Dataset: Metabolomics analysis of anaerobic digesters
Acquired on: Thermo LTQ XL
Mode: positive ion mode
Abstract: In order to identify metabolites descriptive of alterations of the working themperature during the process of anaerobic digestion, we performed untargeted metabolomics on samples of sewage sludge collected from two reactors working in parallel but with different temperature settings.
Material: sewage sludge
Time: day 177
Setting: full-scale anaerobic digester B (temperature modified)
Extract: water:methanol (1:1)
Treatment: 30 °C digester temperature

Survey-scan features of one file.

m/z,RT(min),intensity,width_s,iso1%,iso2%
96.921,16.65,1.8e4,38,-,-
158.984,16.65,1.8e4,4,-,-
286.119,16.67,2.0e4,9,-,-
286.107,16.67,1.7e4,29,-,-
225.002,16.67,1.3e4,61,-,-
167.110,16.67,8.7e3,8,-,-
223.005,16.68,2.2e4,29,-,-
200.031,16.68,8.6e3,7,-,-
163.968,16.70,7.5e4,129,-,-
256.950,16.70,1.3e4,21,-,-
112.895,16.71,2.0e4,15,-,-
182.947,16.71,1.2e4,29,-,-
204.994,16.73,6.2e4,99,-,-
146.093,16.73,2.4e4,10,-,-
298.994,16.73,1.2e4,32,-,-
79.990,16.73,8.7e3,7,-,-
208.557,16.73,7.8e3,7,-,-
159.999,16.74,8.8e3,13,-,-
325.073,16.76,1.9e4,21,-,-
180.994,16.76,1.7e4,50,-,-
104.107,16.76,1.2e4,28,-,-
321.957,16.76,1.1e4,51,-,-
459.350,16.76,8.3e3,9,-,-
98.000,16.76,8.2e3,17,-,-
165.109,16.77,2.2e5,23,-,-
208.990,16.79,2.4e4,35,-,-
105.042,16.79,1.5e4,9,-,-
267.172,16.79,1.1e4,6,-,-
243.287,16.79,1.1e4,37,-,-
287.116,16.80,8.7e4,50,-,-
158.987,16.80,1.1e4,11,-,-
286.123,16.80,8.7e3,6,-,-
218.943,16.80,8.1e3,6,-,-
164.106,16.82,4.9e4,12,-,-
163.132,16.82,8.2e3,5,-,-
181.978,16.85,2.2e4,21,-,-
200.042,16.85,1.2e4,14,-,-
183.975,16.85,1.2e4,28,-,-
268.103,16.85,1.1e4,28,-,-
112.895,16.86,1.6e4,28,-,-
193.143,16.86,1.0e4,18,-,-
104.992,16.87,3.1e4,19,-,-
104.107,16.87,1.5e4,22,-,-
158.984,16.87,1.4e4,29,-,-
567.328,16.87,9.5e3,11,-,-
305.156,16.87,9.1e3,12,-,-
74.096,16.89,1.5e5,52,-,-
167.963,16.89,2.8e4,44,-,-
200.031,16.89,9.1e3,25,-,-
56.049,16.89,7.9e3,5,-,-
268.097,16.90,1.9e4,12,-,-
256.951,16.90,1.5e4,8,-,-
307.488,16.90,1.1e4,8,-,-
274.274,16.90,1.0e4,4,-,-
143.994,16.90,8.0e3,7,-,-
105.042,16.92,2.1e4,40,-,-
117.113,16.92,9.3e3,12,-,-
219.017,16.93,3.2e5,68,-,-
81.987,16.93,4.5e4,21,-,-
77.071,16.93,2.7e4,14,-,-
176.139,16.93,2.4e4,39,-,-
241.528,16.93,1.3e4,9,-,-
273.167,16.93,1.2e4,12,-,-
164.098,16.93,9.5e3,9,-,-
309.097,16.93,9.3e3,14,-,-
146.099,16.93,8.0e3,29,-,-
164.118,16.95,1.6e4,10,-,-
124.086,16.95,1.4e4,12,-,-
227.001,16.95,9.4e3,48,-,-
153.090,16.95,7.8e3,8,-,-
287.116,16.96,8.1e4,5,-,-
165.965,16.96,5.5e4,63,-,-
255.989,16.96,1.4e4,9,-,-
158.996,16.98,2.3e5,15,-,-
199.039,16.98,1.6e5,83,-,-
242.284,16.98,5.8e4,307,-,-
200.028,16.98,2.3e4,23,-,-
98.975,16.98,2.0e4,4,-,-
79.988,16.98,1.7e4,10,-,-
155.154,16.98,1.2e4,17,-,-
66.149,16.98,1.1e4,179,-,-
183.061,16.98,1.1e4,31,-,-
139.990,16.98,8.9e3,21,-,-
168.122,16.98,8.4e3,20,-,-
146.093,16.99,1.9e4,15,-,-
185.021,16.99,9.4e3,16,-,-
172.152,17.02,8.8e3,8,-,-
172.907,17.02,8.6e3,9,-,-
286.120,17.04,2.2e4,12,-,-
411.320,17.04,1.1e4,5,-,-
274.274,17.04,9.4e3,4,-,-
104.992,17.05,2.3e4,5,-,-
146.094,17.07,1.4e4,5,-,-
474.974,17.07,1.1e4,21,-,-
325.068,17.07,8.1e3,10,-,-
87.091,17.08,2.6e4,21,-,-
170.129,17.08,1.4e4,12,-,-
180.987,17.08,9.9e3,8,-,-
287.116,17.10,8.8e4,15,-,-
96.921,17.10,1.5e4,29,-,-
82.026,17.10,9.2e3,8,-,-
268.098,17.11,1.3e4,8,-,-
197.955,17.11,1.1e4,16,-,-
212.087,17.11,9.8e3,7,-,-
104.992,17.14,2.6e4,23,-,-
317.989,17.14,1.1e4,27,-,-
207.159,17.16,1.1e4,23,-,-
241.528,17.16,7.9e3,11,-,-
286.108,17.17,1.7e4,15,-,-
146.094,17.17,1.4e4,7,-,-
109.076,17.17,8.5e3,50,-,-
305.157,17.17,8.1e3,19,-,-
166.966,17.17,7.9e3,7,-,-
277.477,17.19,1.1e4,28,-,-
567.328,17.19,1.0e4,16,-,-
158.996,17.20,1.8e5,14,-,-
118.086,17.20,3.1e4,73,-,-
164.101,17.20,1.5e4,13,-,-
60.057,17.20,1.3e4,26,-,-
98.975,17.22,2.0e4,8,-,-
200.031,17.22,9.0e3,8,-,-
206.991,17.23,3.5e4,118,-,-
87.091,17.23,1.3e4,5,-,-
139.991,17.23,1.2e4,32,-,-
164.103,17.26,2.6e4,24,-,-
158.985,17.26,1.5e4,28,-,-
330.336,17.26,1.0e4,10,-,-
287.116,17.28,9.0e4,7,-,-
82.026,17.28,8.3e3,7,-,-
83.060,17.28,8.0e3,11,-,-
267.172,17.28,7.7e3,11,-,-
227.001,17.29,9.9e3,15,-,-
217.104,17.29,8.2e3,13,-,-
326.068,17.31,1.1e4,13,-,-
309.098,17.31,9.9e3,30,-,-
165.050,17.31,9.0e3,9,-,-
158.996,17.32,2.1e5,5,-,-
158.012,17.32,1.3e5,22,-,-
164.106,17.32,4.8e4,5,-,-
81.987,17.32,3.8e4,17,-,-
98.975,17.32,2.1e4,7,-,-
455.347,17.32,1.4e4,71,-,-
146.099,17.32,1.2e4,13,-,-
168.122,17.32,1.1e4,20,-,-
200.042,17.32,9.7e3,20,-,-
286.119,17.34,3.2e4,16,-,-
204.015,17.34,2.8e4,49,-,-
131.162,17.34,1.2e4,114,-,-
256.949,17.34,1.1e4,37,-,-
177.006,17.34,9.8e3,10,-,-
286.121,17.35,9.9e3,15,-,-
286.105,17.37,9.0e3,15,-,-
165.109,17.38,2.1e5,23,-,-
65.019,17.40,9.6e3,6,-,-
180.950,17.40,9.0e3,38,-,-
480.279,17.41,1.0e4,34,-,-
114.091,17.43,1.3e4,16,-,-
218.974,17.43,8.5e3,13,-,-
114.892,17.43,8.5e3,40,-,-
140.001,17.44,3.8e5,8,-,-
325.073,17.44,1.9e4,17,-,-
200.019,17.44,1.9e4,18,-,-
165.109,17.46,2.1e5,5,-,-
98.975,17.46,1.5e4,8,-,-
286.106,17.46,1.3e4,21,-,-
60.045,17.46,1.1e4,8,-,-
163.132,17.46,8.2e3,36,-,-
146.093,17.47,2.3e4,7,-,-
164.120,17.47,1.3e4,19,-,-
411.321,17.47,7.9e3,15,-,-
104.992,17.49,2.3e4,8,-,-
104.107,17.50,1.0e4,13,-,-
112.896,17.52,2.3e4,17,-,-
105.042,17.52,1.8e4,12,-,-
326.067,17.52,1.5e4,73,-,-
480.279,17.52,9.1e3,19,-,-
240.015,17.52,8.8e3,10,-,-
100.111,17.52,8.8e3,7,-,-
140.001,17.53,3.8e5,12,-,-
158.996,17.53,1.9e5,28,-,-
474.974,17.53,9.2e3,10,-,-
325.072,17.55,1.5e4,7,-,-
166.113,17.55,1.3e4,35,-,-
277.477,17.55,8.1e3,13,-,-
164.079,17.56,1.5e4,40,-,-
164.115,17.57,2.4e4,7,-,-
268.103,17.57,1.2e4,45,-,-
114.892,17.57,1.2e4,11,-,-
232.929,17.57,8.9e3,7,-,-
87.091,17.59,2.1e4,31,-,-
167.110,17.59,1.2e4,24,-,-
59.053,17.59,8.5e3,28,-,-
241.528,17.60,1.4e4,11,-,-
193.143,17.60,1.1e4,42,-,-
139.992,17.60,1.0e4,6,-,-
144.981,17.62,4.7e4,256,-,-
164.140,17.62,1.7e4,31,-,-
98.975,17.62,1.5e4,17,-,-
288.117,17.62,1.5e4,7,-,-
59.067,17.62,9.5e3,21,-,-
202.019,17.63,1.1e4,17,-,-
274.273,17.63,9.8e3,11,-,-
98.965,17.63,7.8e3,29,-,-
81.987,17.65,4.0e4,46,-,-
59.059,17.65,3.3e4,11,-,-
286.122,17.65,1.3e4,8,-,-
372.347,17.65,1.1e4,6,-,-
164.122,17.65,8.0e3,5,-,-
181.028,17.66,3.5e5,10,-,-
118.086,17.66,3.2e4,12,-,-
286.118,17.68,4.0e4,7,-,-
326.067,17.68,1.2e4,11,-,-
168.122,17.68,1.1e4,16,-,-
80.993,17.72,1.3e4,28,-,-
302.305,17.72,1.1e4,55,-,-
109.076,17.74,9.5e3,13,-,-
309.099,17.74,8.4e3,9,-,-
435.250,17.77,2.7e4,9,-,-
105.042,17.77,2.1e4,33,-,-
326.067,17.78,1.5e4,13,-,-
306.263,17.80,1.3e4,22,-,-
164.106,17.81,5.0e4,13,-,-
325.072,17.84,1.9e4,26,-,-
286.121,17.84,1.6e4,21,-,-
141.005,17.84,1.3e4,50,-,-
104.107,17.86,1.2e4,23,-,-
546.399,17.86,1.1e4,7,-,-
411.321,17.86,1.1e4,25,-,-
207.159,17.86,8.5e3,16,-,-
268.097,17.87,2.2e4,11,-,-
223.005,17.87,1.3e4,24,-,-
198.950,17.87,1.2e4,20,-,-
321.957,17.87,9.6e3,15,-,-
64.016,17.87,8.3e3,8,-,-
182.991,17.87,7.8e3,6,-,-
181.028,17.90,3.8e5,30,-,-
139.990,17.90,9.1e3,25,-,-
287.116,17.92,9.3e4,38,-,-
372.347,17.92,9.4e3,9,-,-
146.099,17.92,9.1e3,49,-,-
163.132,17.92,8.2e3,8,-,-
165.109,17.93,2.3e5,31,7,-
130.158,17.93,1.7e5,229,-,-
158.996,17.93,1.4e5,8,-,-
325.072,17.93,2.2e4,13,-,-
96.921,17.93,1.4e4,72,-,-
155.154,17.93,1.2e4,29,-,-
217.104,17.93,8.1e3,39,-,-
98.975,17.95,1.4e4,4,-,-
267.171,17.95,8.7e3,8,-,-
305.156,17.96,8.2e3,13,-,-
164.106,17.98,4.3e4,8,-,-
112.895,17.98,2.2e4,21,-,-
177.006,17.98,9.0e3,12,-,-
118.086,17.99,1.8e4,7,-,-
87.091,17.99,1.3e4,32,-,-
82.970,17.99,1.2e4,163,-,-
241.528,17.99,9.4e3,14,-,-
286.108,18.01,1.5e4,33,-,-
326.068,18.01,1.1e4,5,-,-
377.006,18.04,7.9e3,21,-,-
140.001,18.05,3.9e5,8,-,-
201.026,18.05,6.9e4,45,-,-
208.991,18.05,1.5e4,5,-,-
167.110,18.05,8.4e3,41,-,-
158.996,18.07,1.5e5,48,-,-
74.096,18.07,1.4e5,120,-,-
158.012,18.07,9.3e4,24,-,-
213.934,18.07,1.0e4,29,-,-
77.071,18.08,2.0e4,11,-,-
223.005,18.08,1.4e4,20,-,-
220.021,18.08,1.1e4,10,-,-
242.087,18.10,1.4e4,49,-,-
358.368,18.10,9.1e3,11,-,-
277.477,18.10,7.8e3,5,-,-
146.093,18.11,2.1e4,12,-,-
288.118,18.11,1.4e4,4,-,-
65.019,18.14,9.0e3,5,-,-
286.106,18.16,1.3e4,34,-,-
112.895,18.17,2.1e4,20,-,-
502.372,18.17,1.9e4,8,-,-
146.093,18.19,2.1e4,16,-,-
338.967,18.19,2.0e4,54,-,-
158.985,18.20,1.2e4,11,-,-
104.107,18.21,1.2e4,20,-,-
146.094,18.23,2.7e4,4,-,-
114.091,18.23,1.3e4,7,-,-
219.037,18.23,1.2e4,7,-,-
289.113,18.23,9.5e3,16,-,-
60.057,18.23,8.8e3,16,-,-
225.002,18.24,9.0e3,14,-,-
153.090,18.24,8.0e3,5,-,-
326.068,18.26,1.7e4,11,-,-
398.002,18.26,1.0e4,9,-,-
202.027,18.27,8.9e3,40,-,-
98.975,18.29,1.5e4,21,-,-
200.042,18.29,8.5e3,5,-,-
140.001,18.30,3.3e5,12,-,-
155.154,18.30,1.1e4,5,-,-
83.060,18.30,8.8e3,14,-,-
286.105,18.33,1.2e4,4,-,-
164.106,18.35,3.9e4,10,-,-
200.026,18.36,2.7e4,9,-,-
391.284,18.36,1.6e4,22,-,-
286.106,18.38,1.6e4,33,-,-
325.072,18.38,1.6e4,24,-,-
198.950,18.38,9.5e3,28,-,-
207.159,18.39,1.1e4,48,-,-
158.985,18.39,1.0e4,11,-,-
164.099,18.39,8.7e3,11,-,-
140.001,18.41,3.2e5,9,-,-
200.018,18.41,1.4e4,31,-,-
164.079,18.41,1.3e4,16,-,-
164.126,18.41,8.0e3,6,-,-
262.981,18.42,1.4e4,12,-,-
219.036,18.42,9.2e3,7,-,-
194.622,18.42,9.0e3,15,-,-
183.975,18.42,7.9e3,8,-,-
114.091,18.44,1.4e4,10,-,-
98.975,18.45,1.5e4,10,-,-
414.321,18.47,2.4e4,13,-,-
114.892,18.47,9.0e3,55,-,-
155.154,18.47,8.6e3,4,-,-
81.987,18.48,3.2e4,21,-,-
112.895,18.48,2.7e4,26,-,-
286.120,18.48,1.4e4,9,-,-
420.279,18.48,1.1e4,13,-,-
79.990,18.48,1.1e4,4,-,-
567.327,18.48,8.0e3,14,-,-
164.140,18.51,1.5e4,70,-,-
261.130,18.51,1.1e4,13,-,-
146.099,18.51,9.9e3,23,-,-
199.180,18.51,9.2e3,36,-,-
464.306,18.51,8.4e3,7,-,-
158.981,18.51,7.7e3,14,-,-
286.118,18.53,3.1e4,7,-,-
146.094,18.53,2.2e4,7,-,-
223.005,18.53,2.1e4,10,-,-
77.071,18.53,2.0e4,32,-,-
158.984,18.53,1.3e4,28,-,-
83.060,18.54,9.2e3,24,-,-
180.994,18.54,8.1e3,6,-,-
384.081,18.56,1.7e4,27,-,-
117.113,18.56,1.2e4,23,-,-
166.966,18.56,8.9e3,5,-,-
81.044,18.56,7.8e3,15,-,-
166.112,18.57,1.7e4,8,-,-
204.141,18.57,1.7e4,19,-,-
105.042,18.57,1.2e4,17,-,-
80.993,18.57,1.0e4,48,-,-
267.171,18.57,8.7e3,18,-,-
140.001,18.59,3.3e5,11,-,-
220.020,18.59,1.2e4,23,-,-
60.057,18.59,1.0e4,38,-,-
225.002,18.59,9.0e3,10,-,-
193.143,18.59,8.6e3,22,-,-
181.028,18.60,3.4e5,25,-,-
104.992,18.60,1.9e4,12,-,-
358.367,18.60,1.2e4,13,-,-
158.012,18.62,8.0e4,64,-,-
98.975,18.62,1.3e4,18,-,-
274.274,18.62,1.1e4,38,-,-
306.263,18.62,9.5e3,9,-,-
69.044,18.62,8.4e3,6,-,-
120.966,18.63,4.5e4,13,-,-
268.096,18.63,1.9e4,10,-,-
65.019,18.63,1.1e4,18,-,-
164.118,18.65,2.0e4,4,-,-
268.103,18.66,1.7e4,48,-,-
200.019,18.66,1.6e4,6,-,-
480.279,18.66,8.1e3,25,-,-
140.001,18.68,3.2e5,4,3,-
325.072,18.68,1.9e4,32,-,-
213.934,18.68,1.2e4,22,-,-
546.399,18.68,9.0e3,12,-,-
321.957,18.68,9.0e3,5,-,-
146.093,18.69,2.2e4,9,-,-
372.346,18.69,9.2e3,12,-,-
286.119,18.71,2.7e4,8,-,-
200.026,18.71,2.3e4,8,-,-
217.104,18.72,7.9e3,9,-,-
200.027,18.74,1.2e4,16,-,-
194.624,18.74,8.2e3,87,-,-
140.001,18.77,3.0e5,5,-,-
164.097,18.77,1.0e4,7,-,-
411.322,18.77,8.8e3,10,-,-
219.036,18.77,8.6e3,10,-,-
112.896,18.78,1.3e4,13,-,-
306.263,18.78,1.0e4,7,-,-
180.994,18.80,1.0e4,5,-,-
220.020,18.81,9.7e3,5,-,-
455.349,18.84,1.2e4,6,-,-
164.099,18.84,1.2e4,24,-,-
309.098,18.84,9.1e3,25,-,-
80.993,18.84,9.0e3,13,-,-
181.028,18.86,2.9e5,20,-,-
81.987,18.86,3.4e4,12,-,-
146.094,18.86,1.7e4,10,-,-
140.001,18.87,2.9e5,22,4,-
326.068,18.87,1.5e4,38,-,-
